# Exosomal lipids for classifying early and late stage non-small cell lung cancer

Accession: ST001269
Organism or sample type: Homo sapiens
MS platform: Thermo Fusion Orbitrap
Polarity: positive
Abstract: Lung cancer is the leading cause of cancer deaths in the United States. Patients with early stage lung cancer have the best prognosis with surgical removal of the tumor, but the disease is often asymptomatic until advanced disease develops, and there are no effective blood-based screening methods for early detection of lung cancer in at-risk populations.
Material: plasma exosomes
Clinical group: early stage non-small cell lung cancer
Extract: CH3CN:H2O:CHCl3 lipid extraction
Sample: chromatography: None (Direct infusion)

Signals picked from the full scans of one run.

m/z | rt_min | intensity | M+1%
269.267 | 6.64 | 7.4e4 | -
241.236 | 6.64 | 7.3e4 | -
358.332 | 6.64 | 7.2e4 | -
440.410 | 6.64 | 6.9e4 | -
435.347 | 6.64 | 6.5e4 | -
570.473 | 6.64 | 6.5e4 | -
546.367 | 6.64 | 6.4e4 | -
822.755 | 6.64 | 4.2e4 | -
740.740 | 6.64 | 4.1e4 | -
674.557 | 6.72 | 5.4e4 | -
626.844 | 6.81 | 7.8e4 | -
572.845 | 6.81 | 7.7e4 | -
492.884 | 6.81 | 5.6e4 | -
194.147 | 6.81 | 4.2e4 | -
573.161 | 6.90 | 6.7e4 | -
694.832 | 6.90 | 6.1e4 | -
669.180 | 6.90 | 5.0e4 | -
422.882 | 7.08 | 5.5e4 | -
784.585 | 7.17 | 2.9e5 | -
647.574 | 7.17 | 5.8e4 | -
682.806 | 7.17 | 4.9e4 | -
227.164 | 7.17 | 4.5e4 | -
684.665 | 7.17 | 3.8e4 | -
874.786 | 7.26 | 5.7e5 | -
301.211 | 7.35 | 5.8e4 | -
435.347 | 7.53 | 5.5e4 | -
414.321 | 7.53 | 4.9e4 | -
301.329 | 7.53 | 4.9e4 | -
380.337 | 7.53 | 4.0e4 | -
780.780 | 7.71 | 4.4e4 | -
709.136 | 7.80 | 5.7e4 | -
520.340 | 7.80 | 4.8e4 | -
352.321 | 7.80 | 4.1e4 | -
424.897 | 7.89 | 5.0e4 | -
185.117 | 7.89 | 4.4e4 | -
628.603 | 7.98 | 4.7e4 | -
540.330 | 8.07 | 5.3e4 | -
490.869 | 8.16 | 5.9e4 | -
492.884 | 8.16 | 5.2e4 | -
711.548 | 8.16 | 4.8e4 | -
173.450 | 8.25 | 1.0e5 | -
796.739 | 8.25 | 4.8e4 | -
217.107 | 8.34 | 6.0e4 | -
441.334 | 8.34 | 5.4e4 | -
583.879 | 8.34 | 4.9e4 | -
629.591 | 8.34 | 4.6e4 | -
203.107 | 8.43 | 5.6e4 | -
554.587 | 8.43 | 4.5e4 | -
262.188 | 8.43 | 4.5e4 | -
300.202 | 8.52 | 1.1e6 | -
874.786 | 8.52 | 5.1e5 | -
784.585 | 8.61 | 3.7e5 | -
167.070 | 8.61 | 2.1e5 | -
524.371 | 8.61 | 7.3e4 | -
924.801 | 8.61 | 6.8e4 | -
696.607 | 8.61 | 6.7e4 | -
776.599 | 8.61 | 6.4e4 | -
242.284 | 8.61 | 6.1e4 | -
342.212 | 8.61 | 5.7e4 | -
698.693 | 8.61 | 5.2e4 | -
223.096 | 8.61 | 5.2e4 | -
684.665 | 8.61 | 4.9e4 | -
195.138 | 8.61 | 4.8e4 | -
688.588 | 8.61 | 4.5e4 | -
904.832 | 8.97 | 5.6e4 | -
726.712 | 8.97 | 5.2e4 | -
759.588 | 8.97 | 4.7e4 | -
823.485 | 8.97 | 4.5e4 | -
613.596 | 8.97 | 4.3e4 | -
611.580 | 9.06 | 6.5e4 | -
703.600 | 9.06 | 4.7e4 | -
566.463 | 9.06 | 4.1e4 | -
436.870 | 9.15 | 7.4e4 | -
640.833 | 9.15 | 7.2e4 | -
905.757 | 9.15 | 5.2e4 | -
526.556 | 9.15 | 5.1e4 | -
611.184 | 9.15 | 4.8e4 | -
670.662 | 9.24 | 5.1e4 | -
312.362 | 9.24 | 4.1e4 | -
570.458 | 9.33 | 5.0e4 | -
674.672 | 9.42 | 5.5e4 | -
203.143 | 9.42 | 5.1e4 | -
227.164 | 9.51 | 5.6e4 | -
290.296 | 9.51 | 5.2e4 | -
584.357 | 9.51 | 4.3e4 | -
425.339 | 9.51 | 3.7e4 | -
904.833 | 9.60 | 5.6e4 | -
903.741 | 9.60 | 4.0e4 | -
780.551 | 9.69 | 6.1e4 | -
373.098 | 9.69 | 5.4e4 | -
605.357 | 9.69 | 5.2e4 | -
441.334 | 9.78 | 4.4e4 | -
560.872 | 9.96 | 8.2e4 | -
640.833 | 9.96 | 6.2e4 | -
301.211 | 9.96 | 5.5e4 | -
414.321 | 10.23 | 4.1e4 | -
